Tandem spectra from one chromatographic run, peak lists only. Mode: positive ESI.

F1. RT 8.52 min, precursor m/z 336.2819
productMz = [131.0008, 187.1350, 188.1308, 196.1386, 205.1540, 250.2738, 265.2389, 281.2176, 295.1991, 299.2259, 300.2368, 304.9868, 315.2203, 317.3164, 318.3067, 323.2030, 323.8223, 336.2783]
relInt = [92, 38, 65, 38, 44, 35, 36, 62, 36, 115, 35, 44, 35, 93, 50, 38, 36, 1000]

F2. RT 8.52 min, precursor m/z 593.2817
productMz = [277.1386, 439.1130, 447.2179, 448.2313, 478.2400, 479.2389, 487.2129, 491.2015, 504.2196, 505.2238, 506.2294, 507.2333, 519.2350, 520.2523, 521.2488, 566.2930, 575.2646, 593.2744]
relInt = [39, 34, 64, 42, 49, 56, 42, 32, 37, 79, 181, 49, 37, 65, 54, 33, 60, 1000]

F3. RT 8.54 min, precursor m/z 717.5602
productMz = [193.0848, 261.2123, 281.2161, 336.2875, 337.0154, 338.1746, 355.2504, 356.2560, 357.3085, 373.2603, 393.7283, 399.2106, 401.2556, 402.2587, 421.2240, 491.2703, 671.5456, 717.5560]
relInt = [121, 104, 311, 165, 107, 104, 561, 169, 107, 263, 123, 171, 1000, 115, 127, 102, 163, 173]

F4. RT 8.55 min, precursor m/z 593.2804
productMz = [177.1474, 339.2805, 411.2086, 456.2128, 474.2148, 475.2025, 491.2049, 492.2530, 506.2242, 507.2378, 520.2332, 521.2471, 562.3704, 575.2612, 576.2665, 591.2900, 591.4162, 593.2760]
relInt = [40, 45, 40, 37, 37, 46, 39, 37, 45, 55, 40, 37, 49, 206, 112, 37, 84, 1000]

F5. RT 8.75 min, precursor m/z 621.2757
productMz = [474.2480, 475.2135, 476.2224, 487.2118, 501.2261, 502.2319, 529.2236, 530.2266, 531.2412, 547.2305, 548.2410, 549.2580, 550.2526, 551.2634, 603.2592, 604.2720, 605.2750, 621.2702]
relInt = [103, 192, 111, 122, 126, 130, 130, 122, 138, 151, 88, 86, 115, 143, 97, 140, 72, 1000]

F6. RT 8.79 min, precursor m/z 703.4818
productMz = [121.1515, 212.0642, 230.9975, 289.9093, 335.2161, 391.2399, 392.2497, 431.9196, 433.3354, 446.2486, 447.3340, 473.2108, 519.3894, 698.0947, 701.3918, 701.4341, 701.5012, 703.4744]
relInt = [77, 77, 77, 86, 379, 218, 111, 84, 94, 77, 98, 94, 82, 97, 111, 79, 100, 1000]

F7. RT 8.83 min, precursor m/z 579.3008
productMz = [148.0744, 207.1028, 226.9499, 331.2168, 378.9113, 390.0919, 390.8116, 442.8664, 443.2057, 463.5240, 475.2565, 533.2509, 533.2880, 561.2861, 562.2841, 569.2836, 577.2653, 579.2929]
relInt = [68, 69, 63, 69, 60, 60, 61, 105, 68, 83, 61, 128, 68, 135, 79, 63, 65, 1000]

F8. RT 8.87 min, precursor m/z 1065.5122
productMz = [171.0397, 175.1507, 190.0796, 285.1880, 352.1136, 517.2419, 519.3669, 533.2509, 534.2579, 534.3275, 535.2604, 560.1982, 626.4078, 703.4796, 747.5233, 994.3669, 1063.5482, 1063.5961]
relInt = [92, 116, 79, 97, 83, 81, 83, 1000, 358, 88, 99, 84, 81, 81, 84, 83, 79, 123]

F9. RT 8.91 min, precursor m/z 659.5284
productMz = [121.0421, 170.0625, 291.0458, 305.2131, 339.2189, 353.2986, 381.3044, 494.6586, 495.2386, 518.3018, 562.3013, 616.6775, 650.2914, 655.4479, 656.0442, 657.3704, 657.4789, 659.5215]
relInt = [87, 54, 53, 73, 53, 54, 62, 54, 90, 60, 62, 67, 55, 81, 69, 93, 67, 1000]

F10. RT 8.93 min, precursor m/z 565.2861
productMz = [239.1526, 284.2906, 362.9303, 445.2019, 449.2267, 460.2293, 461.2357, 462.2333, 463.2173, 478.2505, 509.2976, 510.2887, 533.2421, 537.2797, 547.2708, 548.2711, 549.2711, 565.2797]
relInt = [36, 43, 48, 46, 37, 90, 119, 77, 49, 44, 70, 38, 42, 50, 293, 110, 41, 1000]

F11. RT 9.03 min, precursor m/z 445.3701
productMz = [121.0968, 149.1306, 163.1127, 301.2187, 315.2316, 343.2958, 344.3086, 356.3037, 381.2929, 399.2386, 409.3486, 414.3820, 425.3786, 427.3559, 428.3605, 443.3336, 443.3875, 445.3649]
relInt = [38, 30, 30, 34, 38, 28, 27, 27, 52, 29, 40, 29, 50, 101, 46, 29, 111, 1000]

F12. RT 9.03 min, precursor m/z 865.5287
productMz = [143.0823, 204.0582, 211.1148, 257.0924, 267.2461, 275.1281, 289.0629, 324.1726, 359.3282, 407.2019, 445.3629, 446.3639, 471.2487, 534.1435, 545.3216, 697.4094, 701.4594, 865.5302]
relInt = [72, 78, 75, 77, 77, 77, 72, 87, 77, 74, 1000, 227, 117, 87, 101, 110, 84, 141]

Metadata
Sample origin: Cyanobacteria
Acquired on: maXis
Preparation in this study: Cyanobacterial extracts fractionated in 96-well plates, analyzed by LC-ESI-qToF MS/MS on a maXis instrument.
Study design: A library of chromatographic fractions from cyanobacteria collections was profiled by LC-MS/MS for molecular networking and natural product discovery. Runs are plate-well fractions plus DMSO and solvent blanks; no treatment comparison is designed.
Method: LC-ESI-qToF MS/MS, maXis
Dataset: Cyanobacteria
